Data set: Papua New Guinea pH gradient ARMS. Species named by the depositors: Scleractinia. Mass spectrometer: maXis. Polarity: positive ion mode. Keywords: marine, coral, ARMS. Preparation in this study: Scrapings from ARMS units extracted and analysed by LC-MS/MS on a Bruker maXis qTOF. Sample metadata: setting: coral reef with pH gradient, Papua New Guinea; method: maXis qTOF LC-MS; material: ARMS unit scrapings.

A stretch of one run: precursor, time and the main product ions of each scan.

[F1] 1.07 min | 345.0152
136.0648 12
137.0648 9
140.0657 9
164.0351 10
172.9336 9
180.0801 9
194.9571 9
212.9765 100
213.9876 11
214.9740 57
224.0272 9
224.9158 10
230.1935 9
242.9074 9
261.8842 9
283.0326 9
289.8905 10
339.3767 9

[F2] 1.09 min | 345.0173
112.0578 15
114.1042 14
134.0588 16
141.0685 13
162.8596 12
180.9545 14
193.8777 14
198.0146 12
202.9588 13
205.0493 16
207.0490 14
212.9737 100
213.9804 12
214.9733 40
215.9660 14
227.1372 12
235.9480 14
323.9271 12

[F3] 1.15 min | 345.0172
110.1030 12
112.9909 13
133.0660 11
134.0583 16
155.0023 15
163.0350 11
166.9384 14
173.0201 11
200.0925 11
212.9774 55
213.9753 25
214.9743 100
215.9772 11
228.9211 17
230.1936 11
234.9555 11
242.1596 12
255.9663 17

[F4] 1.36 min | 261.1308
98.9828 17
102.0634 18
116.0471 16
125.9418 16
128.9524 14
130.0485 15
137.9752 16
144.0765 30
146.0598 100
146.0930 15
150.0866 19
158.9395 17
165.0079 14
182.9170 17
183.0516 15
194.0941 16
235.0839 18
236.9459 15

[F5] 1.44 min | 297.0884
119.0135 12
146.0591 15
153.0388 12
160.0730 12
161.0842 14
180.9466 13
187.0991 14
191.0341 12
198.9568 12
201.0987 17
202.1083 100
203.1148 25
224.1317 17
247.0723 14
262.8708 15
265.9160 12
273.9364 13
278.0726 13

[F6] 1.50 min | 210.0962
97.0610 32
108.0540 20
110.0366 40
112.0496 27
121.0284 18
124.0553 19
137.0478 58
138.0521 71
151.0598 56
152.0688 58
154.0577 20
155.0949 25
158.8695 22
166.0725 100
167.0578 28
167.0789 32
182.1011 29
195.0743 57

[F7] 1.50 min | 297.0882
114.9267 15
121.0731 19
129.0996 14
147.0637 18
160.0784 15
161.0973 18
167.9097 20
170.9587 16
172.9420 16
186.9281 14
187.0914 16
197.0888 17
199.0416 18
201.1020 13
202.1084 100
203.1082 14
242.9175 18
290.9123 14

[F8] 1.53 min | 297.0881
120.9954 11
130.0555 11
131.0036 11
133.0181 13
146.0620 24
152.0730 13
156.9787 15
163.9361 11
167.0339 12
186.0827 15
187.0872 20
188.0916 12
201.1016 15
202.1087 100
203.1101 17
217.1314 20
218.1304 13
283.0634 11

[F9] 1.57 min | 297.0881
92.9689 12
133.9169 11
138.0664 13
144.0484 14
146.0642 15
173.0830 13
174.0899 12
183.9142 12
185.9196 11
186.9059 11
187.0830 15
201.1022 24
202.1085 100
203.1152 28
206.9490 11
217.1332 21
241.9223 19
282.1731 12

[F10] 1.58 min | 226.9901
98.9602 29
99.9693 18
101.9491 30
117.0310 18
119.0467 54
120.0541 44
132.0579 17
134.0321 17
134.9391 17
137.0417 17
147.0613 22
148.0731 100
150.8971 17
182.9546 19
187.9631 20
211.9678 23
213.9666 47
226.9887 28

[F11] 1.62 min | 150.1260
92.0537 11
94.0714 13
104.0087 10
106.0643 11
117.0501 12
118.0621 10
120.0825 9
134.0980 19
134.9387 9
135.1023 100
135.9555 7
136.1075 9
148.1904 10
150.1262 11

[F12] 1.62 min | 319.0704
115.9632 14
120.0795 18
134.1031 17
145.0266 19
181.9326 16
199.0659 16
204.0044 14
223.0390 20
224.0889 100
225.0997 14
242.9411 18
243.8602 16
244.0902 14
256.0040 15
270.8580 17
278.1383 16
280.0501 16
317.1425 15

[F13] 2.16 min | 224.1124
101.9536 18
116.9363 12
117.8656 15
125.0856 13
127.0699 13
151.0609 63
152.0713 23
154.0820 12
165.0760 100
166.0870 14
167.0913 14
180.0576 22
180.0880 29
181.0725 17
194.0667 43
195.0740 17
208.0839 12
224.1124 18

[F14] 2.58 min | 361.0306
120.0520 7
148.0735 10
188.9192 8
209.8622 6
211.9663 10
223.8874 6
226.9924 59
227.9925 11
228.9897 100
229.0540 7
229.1260 8
229.9893 20
239.0116 6
241.9903 6
278.8032 7
284.1354 7
304.1270 6
308.9669 6

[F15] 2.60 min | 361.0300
119.0440 4
121.0566 4
148.0753 7
148.9720 4
149.0667 5
152.1023 4
192.0808 4
209.0039 5
211.9663 9
223.9202 5
226.9936 57
227.9926 17
228.9895 100
229.9900 15
269.0015 5
276.9719 4
294.8523 4
308.1700 4

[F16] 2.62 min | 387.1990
112.0494 14
124.0505 15
135.0569 16
148.0599 15
153.0215 12
153.0954 11
194.1019 100
195.1118 13
202.0198 16
244.0036 13
260.0902 16
262.9868 14
291.0981 15
312.0705 11
327.1084 11
348.1141 13
360.0865 12
366.9660 11

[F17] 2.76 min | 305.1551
97.0322 15
110.0361 17
124.0017 17
129.0403 20
130.0846 16
141.0627 16
141.0992 17
147.0743 15
164.0376 15
188.0146 17
237.0987 17
247.9779 26
257.1616 15
265.9806 16
275.0737 18
291.0403 17
294.1142 18
305.1586 100

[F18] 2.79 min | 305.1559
110.0720 25
111.0740 8
131.0829 9
145.1010 8
154.0867 10
155.0814 8
176.1226 9
180.0105 9
180.0612 9
192.0612 11
193.0996 9
202.1837 9
226.0991 8
232.1268 8
253.1242 11
265.1696 12
303.1451 9
305.1550 100

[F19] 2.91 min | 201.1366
101.9508 16
116.0642 13
130.0644 100
131.0655 15
140.9581 35
142.0590 26
143.0724 21
144.0833 40
145.0868 20
154.0639 16
157.0882 20
158.9661 23
170.0823 43
171.0912 83
172.0955 23
174.9861 13
185.1083 39
186.1139 91

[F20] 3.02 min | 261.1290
100.9887 15
101.9520 18
102.9541 17
116.0536 17
120.0806 100
124.0418 19
129.0717 18
130.9980 15
134.9253 15
155.0595 17
155.0843 18
161.1097 17
165.0259 18
169.1004 18
202.1559 17
209.0933 28
228.0640 17
258.0597 15

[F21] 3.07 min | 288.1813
101.9495 15
105.0736 15
120.0798 14
130.0655 100
131.0720 35
140.0788 15
144.0412 14
146.0618 14
158.0050 15
158.0586 34
159.0919 36
164.0710 19
183.1108 15
202.9716 14
218.9097 16
229.1322 35
230.1378 17
233.1320 14

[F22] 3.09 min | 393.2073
102.0553 15
111.0909 14
129.1035 20
131.1278 10
136.0745 11
198.0791 11
218.0418 11
222.9176 13
242.0429 10
244.0876 10
252.1333 11
253.1530 10
256.1001 11
267.1213 11
280.1584 11
318.7649 10
368.9933 13
393.2113 100

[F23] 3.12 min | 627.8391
166.0601 31
181.1045 37
341.6979 23
354.2006 34
457.1971 23
475.1707 29
484.2941 28
486.2099 25
528.8112 27
559.5325 25
562.8044 26
615.7992 26
620.2074 31
624.7457 25
625.2233 28
625.2977 25
626.2838 41
627.8442 100

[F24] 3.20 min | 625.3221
120.0665 18
350.8857 18
359.6596 21
369.1381 25
439.6862 21
459.2329 21
496.5677 20
498.5610 19
517.5986 18
522.2727 24
538.9639 18
568.7542 18
610.2895 18
617.6519 18
622.0553 32
622.3629 18
623.3380 25
625.3251 100

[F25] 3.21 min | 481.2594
120.0144 11
141.0260 11
142.0820 12
155.0791 12
158.9920 13
203.1120 12
241.0993 11
270.0763 11
290.0837 11
308.1780 13
314.0177 12
317.0757 13
379.1548 11
393.1038 11
395.2018 12
397.3531 11
406.2611 11
481.2632 100

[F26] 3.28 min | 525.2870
115.0884 12
143.1205 13
195.1132 13
200.1430 12
218.0916 12
256.1636 12
284.1317 15
285.0853 14
300.1313 13
308.1451 14
336.9611 12
354.1167 12
381.7983 13
400.1268 12
405.1706 13
409.6697 13
507.2821 12
525.2872 100

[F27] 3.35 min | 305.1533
146.0136 18
158.1173 17
158.9419 17
164.8953 14
186.1258 15
189.0748 19
205.1064 19
207.1608 15
226.0995 15
233.0924 15
246.0505 14
259.1155 16
272.1430 21
272.2065 15
286.9199 18
290.0771 16
302.1554 15
305.1567 100

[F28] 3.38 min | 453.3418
120.0811 19
140.0728 16
183.1160 15
209.0527 15
209.1622 46
210.1475 84
215.1330 17
220.0535 16
227.1687 24
326.2772 28
336.2378 28
337.2244 25
380.1592 16
406.1328 17
425.0215 21
435.3328 32
437.3401 16
453.3389 100

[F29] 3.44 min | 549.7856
127.0855 21
187.1071 21
188.0993 23
213.1215 100
214.1252 47
245.1849 21
306.1780 24
369.2187 54
370.2251 44
386.2444 21
420.7364 28
443.7312 24
460.8339 22
467.2584 48
504.2343 27
514.7233 22
534.3079 22
548.2842 29

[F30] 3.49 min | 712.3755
160.0829 20
171.1116 23
203.1017 20
205.0663 20
226.9529 22
281.1339 21
316.1655 24
366.8781 21
441.1274 27
448.7213 23
470.4492 27
508.1745 23
547.3454 19
568.2704 22
577.3346 19
581.2816 22
660.0256 27
712.3801 100

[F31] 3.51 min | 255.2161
97.0786 29
97.1028 29
98.0609 23
107.0485 17
114.1022 85
115.0895 17
125.0956 77
134.9481 15
140.9148 23
143.1300 18
144.0839 15
154.1212 28
178.0135 17
180.0452 15
195.1861 26
196.1685 100
197.1764 16
227.1387 17

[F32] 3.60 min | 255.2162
107.0829 14
109.1007 13
112.0876 20
114.1023 100
115.1010 13
125.0949 45
129.1125 20
131.1360 15
140.0802 19
143.0560 13
152.9891 16
154.1223 62
158.9264 23
178.9970 13
195.1809 26
196.1694 88
198.1849 32
199.1893 13

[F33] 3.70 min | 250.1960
112.9887 10
121.1002 10
127.0989 11
134.9434 10
143.0300 14
147.1144 11
154.9352 12
155.1236 12
159.1174 10
162.1302 21
168.9369 14
175.1441 11
186.9491 10
191.1647 100
192.1672 11
200.1514 11
228.9690 13
244.2117 12

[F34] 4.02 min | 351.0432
107.0216 15
110.0820 15
142.0608 23
143.0585 14
156.0704 22
157.0704 15
171.0828 14
182.0858 14
184.1117 23
240.1001 100
241.1045 17
246.9843 14
255.0720 13
259.1022 15
301.9888 13
319.0197 21
321.0129 18
349.1818 18

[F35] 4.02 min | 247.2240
98.0970 16
127.0984 100
128.1420 9
131.0441 9
142.1591 28
146.0951 11
156.0444 13
169.0921 11
172.9700 11
180.8927 9
183.1497 56
183.1824 10
184.1512 44
195.9084 10
197.1673 18
202.9654 11
232.0936 14
233.0403 10

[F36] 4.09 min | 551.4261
126.0219 3
131.0486 2
145.0146 3
164.9359 2
174.0999 3
194.1269 3
195.0458 3
310.1568 2
329.3867 3
388.0843 4
389.0651 3
449.1551 2
463.1517 2
509.4184 15
510.2667 2
510.4091 5
535.2690 2
551.4287 100

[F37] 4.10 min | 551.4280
54.9614 4
103.0204 4
115.9439 5
230.9276 4
247.1063 5
267.1566 4
273.0275 4
319.1021 5
331.1519 5
362.2874 4
395.4784 6
406.1804 5
484.9856 4
509.4167 33
510.2534 4
510.4218 15
549.8294 5
551.4293 100

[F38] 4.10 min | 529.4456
112.0745 13
135.1122 13
164.1424 50
171.1505 17
184.1649 14
262.1029 14
276.1274 15
303.2401 24
346.2818 16
402.3081 38
467.1954 13
469.3241 13
482.6961 15
484.8410 13
487.4275 15
488.4444 13
527.4612 18
529.4412 100

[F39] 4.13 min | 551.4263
107.1062 10
128.0341 8
158.9669 9
184.0760 14
224.9039 9
225.1129 9
246.0941 9
296.2001 8
326.1661 8
333.1327 8
337.9923 8
379.2866 8
397.1945 10
402.3595 11
409.2270 10
466.2587 10
509.4187 17
551.4276 100

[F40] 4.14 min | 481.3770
104.0474 4
107.0858 4
124.1105 4
149.0960 4
171.1172 7
182.0755 4
199.1451 4
227.1632 4
253.0108 5
261.1637 5
312.0428 4
327.1377 4
329.0808 4
364.0064 5
432.0588 4
445.5239 6
478.3391 4
481.3795 100

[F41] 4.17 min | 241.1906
60.0503 14
95.0897 10
106.0729 9
118.0797 10
121.1060 19
133.1058 18
147.1159 10
157.0184 10
175.1428 14
182.1457 16
187.1482 9
188.1487 10
203.1673 12
206.1968 9
211.1816 100
212.1879 9
226.1864 9
230.1915 10

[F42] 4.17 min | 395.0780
117.0684 24
129.9578 23
131.0729 38
138.0243 19
145.0629 19
147.0665 38
160.0748 44
162.0899 100
163.0954 38
212.0418 19
227.9858 19
231.0824 21
249.0410 22
267.1150 20
271.0914 23
272.0852 21
302.9414 24
306.0356 19

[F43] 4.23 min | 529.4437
164.1420 12
229.1467 13
237.1261 16
255.1070 12
312.2037 13
316.8450 14
319.2230 13
329.1883 12
342.1059 15
405.1543 14
430.1651 13
452.0577 16
459.1176 14
469.1720 13
487.4349 18
488.4401 17
492.2090 14
529.4500 100

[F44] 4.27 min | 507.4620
100.0846 18
177.0934 18
183.1483 16
198.1687 17
210.1844 19
236.1406 18
239.1678 20
281.2590 39
353.0440 17
361.1750 17
380.3265 79
381.3340 44
383.9636 17
394.0869 17
410.3993 16
464.3439 18
479.1614 19
507.4622 100

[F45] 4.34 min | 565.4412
116.0727 15
135.0013 11
188.1020 17
253.1466 14
258.2255 17
263.0833 12
266.1397 14
321.1606 11
338.1093 19
383.9363 12
394.9170 15
481.1543 14
488.2612 13
499.0325 14
501.7348 12
523.4280 22
524.2671 11
565.4445 100

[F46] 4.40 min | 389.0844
105.0645 4
118.0621 5
121.0635 26
122.0666 5
135.0786 7
141.1227 5
143.0728 27
150.0911 17
151.0924 5
160.0770 6
162.0915 11
221.9895 100
222.9927 13
223.9879 89
224.9891 7
231.9539 4
233.9979 4
324.9985 4

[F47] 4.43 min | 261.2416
92.0781 13
98.0970 18
100.0785 12
127.0984 100
127.1259 6
140.1432 6
142.1613 23
156.1719 20
169.1309 6
170.1859 8
171.1541 6
177.1714 8
183.1485 16
184.1567 6
191.1685 7
197.1682 16
201.9686 7
218.9343 7

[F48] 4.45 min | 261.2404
98.0971 18
99.0876 5
124.9942 6
127.0995 100
128.9882 6
142.1593 8
156.1741 6
174.0502 5
177.1712 6
182.1910 5
183.1461 18
183.1886 10
184.1446 6
186.1880 6
196.2050 6
197.1636 7
198.1702 9
210.1830 8

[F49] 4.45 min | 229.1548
94.0020 14
98.1015 14
107.0855 15
108.0329 16
115.0180 15
125.0921 13
144.0004 13
163.9433 14
165.9702 16
176.1227 17
185.1092 13
185.9301 17
188.0419 15
190.9981 13
198.1209 16
208.1431 21
211.1150 15
229.1561 100

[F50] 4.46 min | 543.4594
123.0571 7
128.0655 10
230.1148 8
257.0753 9
258.9646 7
298.0901 7
355.9516 7
381.2034 7
394.2723 8
411.1129 8
442.4909 8
451.9774 7
459.4249 7
460.5048 8
470.5310 9
501.4446 40
502.4519 14
543.4615 100

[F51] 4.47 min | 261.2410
92.0795 4
98.0976 11
100.0754 5
106.0933 6
127.0983 100
128.0997 7
142.1575 12
156.1700 6
170.1655 3
170.1941 3
177.1788 3
182.1873 4
183.1483 21
191.1661 3
196.2071 5
197.1656 7
218.9567 3
251.2536 3

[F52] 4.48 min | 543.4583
95.0101 14
139.0361 13
211.1500 12
241.1304 13
243.0471 13
333.1147 12
339.9711 12
347.8325 14
350.9123 12
356.1661 14
382.8337 12
401.0354 19
424.4885 14
459.5151 15
484.3205 17
501.4507 30
502.4688 23
543.4613 100

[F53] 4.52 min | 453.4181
145.1032 13
155.1680 16
170.0742 16
171.0697 15
200.1540 16
207.9718 13
211.1090 13
212.9753 13
270.1117 22
303.1622 14
311.1986 13
325.9462 14
336.1501 16
339.0975 14
408.3583 25
409.3791 13
443.0725 13
453.4179 100

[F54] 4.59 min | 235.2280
99.9921 46
109.1029 39
119.0495 100
129.1014 39
132.1355 48
135.1146 41
149.0131 37
150.0498 39
155.0815 52
163.0247 42
163.1060 37
174.9652 42
175.1152 37
175.1442 42
192.1328 66
194.1909 44
230.9572 51
233.1864 39

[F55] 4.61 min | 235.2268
120.0971 56
121.0288 62
122.0632 57
123.1146 100
125.1278 56
127.0810 70
128.0295 71
128.0971 58
136.0322 65
163.0252 73
170.9581 56
182.2068 63
184.9843 71
190.1547 59
192.1770 65
225.1396 61
228.9631 64
235.2282 60

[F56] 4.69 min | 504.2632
124.1170 7
191.1028 5
246.0629 8
280.1473 5
304.0576 6
337.2610 5
355.1594 7
405.1509 6
410.6697 5
452.7357 6
468.2506 7
469.2591 5
474.2634 6
479.2052 7
479.3142 7
486.2523 12
487.2901 5
504.2653 100

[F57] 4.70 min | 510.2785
157.1031 8
225.0950 8
227.1900 8
249.1130 8
265.1473 8
292.1586 8
307.1575 8
313.1849 10
337.2537 8
338.2596 8
384.0106 9
412.2857 21
413.3480 8
443.1322 9
456.2458 21
474.2574 23
475.3270 9
510.2805 100

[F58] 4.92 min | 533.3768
107.9690 8
114.9542 7
147.0423 6
195.0018 6
239.1013 6
256.9322 6
262.9161 6
269.1420 6
281.0910 6
284.9043 6
285.1462 7
389.1761 6
392.1499 7
488.1651 7
512.7302 7
530.3560 6
531.3621 16
533.3827 100

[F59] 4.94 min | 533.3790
140.9574 18
149.0519 20
161.0891 13
265.9871 23
273.0277 13
301.0629 13
309.2081 17
314.8257 13
338.8855 14
395.1621 13
402.3273 17
449.1008 13
491.2957 13
494.1495 15
499.2992 14
517.3317 15
530.3586 15
533.3817 100

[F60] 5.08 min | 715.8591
107.9667 8
204.9096 7
217.0817 7
305.8942 11
314.0542 8
333.8848 8
364.9875 14
365.9753 7
366.9812 23
368.9802 9
390.9614 8
394.9614 11
401.1865 8
442.1018 10
491.2207 7
624.7404 8
713.8666 34
715.8629 100
